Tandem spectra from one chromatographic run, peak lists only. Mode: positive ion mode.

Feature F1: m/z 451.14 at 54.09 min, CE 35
(162.95, 6)
(201.14, 6)
(241.28, 16)
(244.88, 4)
(247.52, 6)
(271.14, 10)
(279.16, 6)
(280.93, 4)
(289.08, 9)
(307.05, 24)
(311.20, 9)
(313.14, 6)
(317.30, 6)
(318.91, 7)
(326.63, 12)
(346.93, 7)
(349.09, 7)
(375.47, 6)
(377.34, 4)
(383.32, 12)
(396.97, 4)
(404.67, 10)
(407.24, 18)
(415.12, 42)
(433.02, 100)
(433.68, 4)
(441.69, 4)

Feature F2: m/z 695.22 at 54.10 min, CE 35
(389.20, 100)

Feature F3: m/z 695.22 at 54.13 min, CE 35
(389.16, 100)

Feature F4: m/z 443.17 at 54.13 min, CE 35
(195.09, 4)
(217.06, 5)
(295.07, 7)
(320.89, 4)
(339.17, 9)
(354.84, 6)
(367.28, 6)
(369.15, 4)
(399.22, 9)
(425.11, 100)

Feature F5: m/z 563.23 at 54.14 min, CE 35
(212.86, 6)
(215.01, 5)
(247.16, 4)
(270.76, 5)
(287.18, 5)
(307.31, 5)
(317.12, 4)
(347.17, 5)
(349.29, 5)
(365.50, 4)
(374.77, 17)
(383.19, 4)
(392.91, 45)
(400.96, 15)
(403.24, 5)
(418.85, 4)
(439.30, 4)
(446.54, 4)
(451.54, 4)
(486.58, 7)
(491.12, 6)
(496.28, 38)
(503.34, 6)
(509.37, 9)
(519.43, 5)
(527.12, 100)
(545.06, 56)

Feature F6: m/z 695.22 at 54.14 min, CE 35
(389.16, 100)
(390.16, 26)

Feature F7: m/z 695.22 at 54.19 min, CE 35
(389.16, 100)

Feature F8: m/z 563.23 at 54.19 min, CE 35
(231.11, 5)
(305.08, 6)
(317.24, 5)
(341.10, 5)
(347.18, 15)
(349.37, 10)
(365.29, 12)
(367.18, 5)
(374.84, 20)
(392.93, 40)
(401.26, 17)
(408.95, 5)
(415.27, 11)
(486.25, 7)
(496.25, 42)
(500.48, 11)
(501.45, 17)
(507.22, 6)
(509.16, 4)
(527.06, 100)
(544.49, 37)
(545.18, 58)

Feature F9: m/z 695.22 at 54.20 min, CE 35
(389.21, 100)
(390.20, 21)

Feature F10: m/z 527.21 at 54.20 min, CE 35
(201.07, 7)
(233.24, 5)
(243.10, 61)
(261.08, 46)
(273.19, 5)
(279.20, 6)
(301.02, 4)
(321.20, 6)
(347.22, 23)
(351.28, 5)
(357.30, 4)
(365.16, 68)
(383.21, 24)
(407.12, 6)
(423.33, 4)
(425.21, 100)
(453.41, 5)
(465.46, 5)
(482.33, 16)
(483.31, 29)
(491.24, 16)
(508.14, 6)
(509.30, 73)

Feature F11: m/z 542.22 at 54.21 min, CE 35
(165.92, 6)
(209.10, 4)
(218.32, 7)
(234.03, 6)
(235.09, 5)
(250.61, 4)
(293.31, 5)
(295.27, 5)
(329.24, 11)
(331.36, 5)
(340.25, 5)
(347.52, 5)
(361.25, 4)
(363.51, 6)
(379.28, 100)
(380.35, 17)
(395.84, 30)
(397.12, 9)
(401.08, 7)
(419.12, 6)
(451.69, 6)
(455.16, 5)
(458.16, 5)
(460.19, 6)
(469.01, 7)
(470.15, 8)
(473.55, 9)
(479.23, 12)
(497.21, 45)
(498.28, 9)
(499.35, 9)
(506.44, 8)
(523.56, 21)
(524.34, 22)
(525.24, 10)
(533.57, 5)

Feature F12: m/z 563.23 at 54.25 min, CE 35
(230.81, 5)
(242.90, 4)
(298.16, 5)
(305.09, 5)
(317.10, 10)
(339.22, 10)
(347.09, 16)
(348.32, 8)
(357.01, 5)
(365.22, 16)
(375.06, 21)
(393.01, 32)
(401.25, 26)
(415.85, 6)
(441.35, 4)
(455.17, 5)
(486.29, 10)
(490.87, 4)
(496.22, 30)
(501.20, 13)
(503.14, 8)
(507.32, 7)
(519.19, 21)
(527.19, 100)
(544.08, 8)
(545.05, 60)

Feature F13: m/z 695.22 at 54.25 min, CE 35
(389.17, 100)
(390.18, 33)

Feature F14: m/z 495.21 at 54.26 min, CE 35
(210.20, 6)
(233.20, 14)
(284.34, 9)
(288.02, 11)
(291.31, 6)
(307.06, 10)
(313.26, 8)
(333.21, 46)
(335.23, 9)
(337.27, 37)
(345.20, 11)
(363.17, 35)
(365.36, 9)
(367.50, 9)
(374.89, 23)
(375.77, 14)
(379.29, 9)
(384.37, 19)
(391.06, 12)
(393.08, 25)
(405.34, 9)
(407.12, 12)
(409.12, 42)
(421.62, 9)
(433.45, 22)
(435.09, 18)
(436.09, 7)
(437.44, 16)
(439.27, 9)
(447.28, 22)
(449.39, 6)
(450.82, 13)
(451.55, 18)
(459.20, 20)
(476.55, 40)
(477.34, 100)

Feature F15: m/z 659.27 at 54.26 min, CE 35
(225.09, 11)
(289.28, 12)
(303.20, 14)
(321.26, 11)
(329.25, 13)
(341.16, 11)
(349.33, 17)
(351.09, 12)
(359.05, 16)
(363.24, 14)
(373.18, 18)
(375.23, 11)
(377.24, 24)
(391.28, 36)
(393.14, 63)
(395.30, 18)
(401.26, 23)
(409.21, 26)
(411.28, 58)
(419.17, 51)
(435.30, 25)
(437.22, 64)
(453.30, 11)
(455.06, 45)
(477.71, 13)
(497.21, 14)
(519.31, 14)
(537.25, 46)
(545.24, 16)
(555.33, 53)
(581.19, 60)
(584.25, 17)
(599.30, 100)
(613.29, 66)
(614.96, 21)
(641.18, 62)

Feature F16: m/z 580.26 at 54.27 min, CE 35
(265.22, 7)
(313.23, 7)
(314.33, 6)
(325.28, 4)
(327.12, 4)
(375.05, 26)
(393.12, 58)
(409.05, 11)
(417.71, 4)
(418.81, 5)
(424.17, 6)
(447.30, 5)
(464.27, 6)
(479.36, 4)
(481.18, 6)
(513.32, 6)
(517.48, 5)
(521.31, 6)
(526.52, 5)
(527.14, 77)
(535.35, 7)
(536.31, 6)
(543.94, 6)
(545.02, 18)
(556.49, 6)
(561.50, 18)
(562.74, 100)
(563.69, 4)

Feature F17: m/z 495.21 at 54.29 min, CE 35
(195.22, 13)
(203.21, 9)
(231.05, 11)
(266.88, 13)
(295.41, 10)
(307.16, 12)
(315.31, 11)
(317.07, 21)
(320.75, 10)
(323.18, 23)
(333.13, 78)
(337.08, 10)
(340.24, 15)
(351.32, 21)
(359.08, 13)
(365.33, 14)
(375.08, 53)
(391.42, 62)
(393.11, 52)
(395.45, 25)
(406.77, 36)
(407.42, 18)
(409.20, 20)
(415.01, 11)
(417.31, 9)
(422.77, 31)
(423.41, 16)
(435.10, 40)
(437.40, 38)
(449.27, 48)
(451.30, 81)
(453.90, 6)
(459.30, 40)
(476.80, 56)
(477.41, 100)
(482.92, 44)

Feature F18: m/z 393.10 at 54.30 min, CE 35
(149.02, 18)
(150.06, 7)
(154.93, 6)
(231.02, 5)
(273.11, 8)
(279.86, 6)
(287.14, 4)
(291.00, 27)
(333.21, 5)
(335.20, 5)
(347.23, 5)
(357.14, 10)
(374.46, 21)
(375.22, 100)

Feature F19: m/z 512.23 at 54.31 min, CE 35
(333.07, 16)
(375.12, 17)
(393.06, 29)
(477.00, 17)
(494.73, 100)
(495.55, 6)

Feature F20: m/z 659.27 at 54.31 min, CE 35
(239.16, 11)
(263.07, 15)
(304.15, 14)
(313.68, 11)
(349.21, 21)
(351.10, 11)
(359.24, 12)
(363.06, 13)
(373.21, 20)
(383.28, 15)
(391.26, 26)
(393.22, 57)
(395.07, 17)
(401.30, 16)
(409.31, 21)
(411.32, 78)
(413.19, 13)
(419.18, 39)
(423.41, 15)
(435.26, 47)
(437.30, 38)
(455.24, 66)
(477.42, 24)
(495.04, 28)
(497.32, 12)
(537.32, 19)
(553.29, 18)
(555.25, 75)
(562.86, 10)
(581.26, 27)
(599.17, 100)
(613.39, 51)
(615.34, 30)
(619.10, 16)
(640.66, 23)
(641.43, 34)

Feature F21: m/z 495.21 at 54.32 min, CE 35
(183.98, 31)
(198.15, 19)
(201.97, 20)
(258.27, 14)
(267.21, 13)
(311.05, 16)
(317.14, 19)
(333.27, 29)
(334.24, 21)
(335.31, 10)
(347.34, 25)
(353.38, 30)
(363.39, 17)
(366.24, 10)
(375.32, 55)
(376.07, 32)
(379.30, 17)
(383.20, 14)
(392.35, 14)
(393.30, 26)
(394.17, 50)
(409.38, 22)
(410.36, 49)
(435.49, 12)
(436.36, 48)
(438.63, 12)
(448.62, 16)
(449.48, 34)
(451.13, 17)
(459.10, 13)
(459.85, 16)
(465.77, 21)
(468.72, 22)
(477.36, 37)
(478.21, 100)
(479.41, 40)

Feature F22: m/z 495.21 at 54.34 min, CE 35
(203.32, 5)
(213.21, 5)
(231.15, 8)
(247.36, 6)
(297.03, 8)
(303.14, 6)
(323.02, 11)
(332.65, 13)
(333.26, 34)
(347.19, 5)
(349.23, 11)
(356.65, 12)
(373.21, 11)
(375.02, 91)
(380.12, 6)
(391.51, 6)
(393.15, 52)
(394.50, 6)
(395.30, 4)
(413.47, 6)
(433.03, 5)
(435.33, 25)
(437.43, 11)
(440.88, 4)
(451.36, 17)
(453.98, 4)
(459.10, 13)
(462.98, 6)
(466.15, 5)
(477.21, 100)

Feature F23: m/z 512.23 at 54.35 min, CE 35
(332.46, 5)
(333.13, 12)
(374.96, 11)
(393.10, 49)
(476.82, 18)
(494.76, 100)

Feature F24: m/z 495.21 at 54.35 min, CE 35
(212.14, 11)
(230.80, 9)
(232.02, 15)
(267.24, 23)
(280.69, 10)
(296.64, 19)
(315.30, 9)
(316.11, 9)
(320.21, 12)
(324.23, 8)
(333.10, 47)
(334.11, 20)
(337.66, 12)
(355.94, 11)
(369.87, 18)
(375.39, 100)
(376.16, 55)
(381.31, 8)
(391.31, 12)
(393.17, 59)
(394.17, 78)
(395.46, 13)
(415.28, 28)
(417.41, 14)
(421.64, 13)
(437.37, 10)
(450.09, 30)
(451.13, 14)
(460.05, 27)
(465.05, 25)
(471.06, 32)
(477.34, 97)
(478.19, 63)
(478.95, 26)
(481.96, 10)
(490.59, 18)

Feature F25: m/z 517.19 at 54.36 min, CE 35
(411.29, 11)
(455.31, 4)
(473.24, 100)

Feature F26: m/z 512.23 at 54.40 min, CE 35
(332.89, 20)
(375.04, 23)
(393.07, 41)
(458.77, 4)
(476.54, 5)
(477.23, 7)
(494.06, 11)
(494.87, 100)

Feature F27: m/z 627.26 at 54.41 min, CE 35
(212.91, 5)
(217.08, 7)
(230.94, 11)
(235.19, 73)
(290.96, 8)
(331.08, 5)
(339.11, 7)
(357.13, 8)
(375.05, 100)
(393.15, 27)
(447.22, 4)
(483.21, 42)
(565.15, 15)
(583.29, 7)
(591.21, 23)
(609.17, 100)

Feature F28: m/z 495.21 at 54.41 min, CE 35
(230.14, 8)
(230.92, 9)
(280.13, 7)
(294.26, 7)
(298.19, 8)
(309.69, 10)
(324.29, 7)
(326.44, 15)
(332.93, 28)
(333.61, 12)
(334.28, 6)
(335.21, 6)
(351.04, 14)
(356.17, 12)
(356.86, 8)
(365.72, 8)
(375.43, 25)
(376.28, 46)
(391.23, 9)
(394.08, 51)
(396.75, 23)
(397.63, 9)
(406.45, 13)
(407.87, 7)
(410.11, 10)
(435.33, 13)
(436.93, 15)
(437.58, 17)
(452.27, 7)
(459.96, 44)
(464.10, 10)
(475.80, 10)
(477.76, 100)
(478.53, 97)
(479.34, 12)
(485.59, 11)

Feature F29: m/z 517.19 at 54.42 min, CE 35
(411.29, 10)
(473.28, 100)

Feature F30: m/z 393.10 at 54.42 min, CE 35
(148.99, 5)
(149.96, 4)
(272.87, 4)
(291.09, 19)
(356.91, 6)
(374.38, 8)
(375.09, 100)

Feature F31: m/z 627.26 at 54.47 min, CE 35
(217.13, 5)
(231.01, 5)
(235.08, 61)
(290.98, 5)
(331.09, 6)
(339.13, 5)
(357.00, 7)
(375.04, 100)
(393.03, 26)
(447.21, 5)
(483.14, 34)
(565.13, 9)
(583.41, 5)
(591.20, 20)
(609.11, 71)

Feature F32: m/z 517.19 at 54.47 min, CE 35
(411.33, 10)
(473.25, 100)

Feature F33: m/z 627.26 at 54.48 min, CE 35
(217.11, 9)
(217.99, 4)
(231.04, 12)
(235.11, 64)
(236.12, 61)
(290.93, 11)
(330.99, 5)
(357.05, 8)
(375.08, 73)
(376.11, 70)
(393.04, 24)
(394.11, 20)
(448.24, 9)
(466.24, 8)
(483.11, 27)
(484.12, 47)
(566.27, 10)
(583.36, 6)
(584.30, 8)
(591.50, 12)
(592.29, 19)
(609.56, 35)
(610.16, 100)

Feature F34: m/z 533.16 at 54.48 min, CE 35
(447.20, 11)
(459.58, 4)
(473.06, 10)
(489.17, 100)
(515.05, 7)

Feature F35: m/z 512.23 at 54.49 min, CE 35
(334.01, 7)
(351.36, 23)
(353.20, 6)
(375.35, 8)
(376.22, 6)
(393.09, 18)
(394.11, 25)
(477.60, 12)
(478.28, 4)
(494.95, 24)
(495.79, 100)
(496.48, 7)

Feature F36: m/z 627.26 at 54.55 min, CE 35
(212.95, 4)
(217.11, 4)
(230.94, 7)
(235.10, 67)
(291.02, 8)
(331.17, 6)
(339.06, 5)
(356.99, 9)
(375.04, 100)
(393.03, 32)
(447.13, 6)
(483.08, 41)
(565.05, 11)
(591.18, 16)
(609.11, 81)

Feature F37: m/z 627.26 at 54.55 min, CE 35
(230.97, 8)
(231.94, 6)
(235.20, 63)
(236.12, 45)
(273.17, 4)
(291.11, 6)
(331.01, 5)
(358.06, 4)
(375.03, 79)
(376.05, 65)
(392.94, 21)
(394.01, 19)
(483.18, 14)
(484.28, 38)
(565.52, 6)
(566.24, 16)
(583.38, 8)
(591.92, 37)
(609.09, 26)
(610.10, 100)

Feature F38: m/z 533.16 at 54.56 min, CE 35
(429.22, 8)
(431.14, 4)
(434.38, 4)
(447.13, 7)
(473.26, 5)
(488.43, 8)
(489.27, 100)
(515.17, 7)

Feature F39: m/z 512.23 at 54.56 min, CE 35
(333.04, 4)
(351.26, 7)
(375.31, 4)
(393.13, 14)
(394.07, 16)
(453.36, 6)
(460.43, 5)
(469.84, 6)
(477.14, 15)
(477.92, 7)
(492.61, 5)
(495.05, 16)
(495.78, 100)

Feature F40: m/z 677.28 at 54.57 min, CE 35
(271.23, 9)
(285.15, 8)
(351.22, 9)
(370.09, 10)
(375.43, 8)
(392.11, 11)
(393.42, 11)
(410.08, 48)
(411.17, 15)
(428.31, 46)
(429.35, 12)
(431.04, 11)
(473.07, 12)
(477.18, 8)
(495.46, 8)
(515.20, 19)
(519.13, 27)
(526.79, 9)
(529.44, 11)
(530.66, 10)
(537.64, 11)
(547.35, 16)
(556.41, 16)
(578.55, 10)
(579.37, 15)
(581.43, 13)
(586.55, 14)
(587.31, 41)
(589.76, 8)
(596.05, 10)
(605.64, 9)
(617.48, 26)
(650.31, 11)
(658.27, 100)
(659.35, 58)
(668.14, 15)

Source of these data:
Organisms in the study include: Daucus carota, Capsicum annuum, Malus pumila, Brassica oleracea var. italica
Mass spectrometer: LTQ-FT (Thermo Fisher Scientific)
Run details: tissue: peeled fruit; isolate: KDRI2022_SE62_KP011; organism: Citrus sinensis
Data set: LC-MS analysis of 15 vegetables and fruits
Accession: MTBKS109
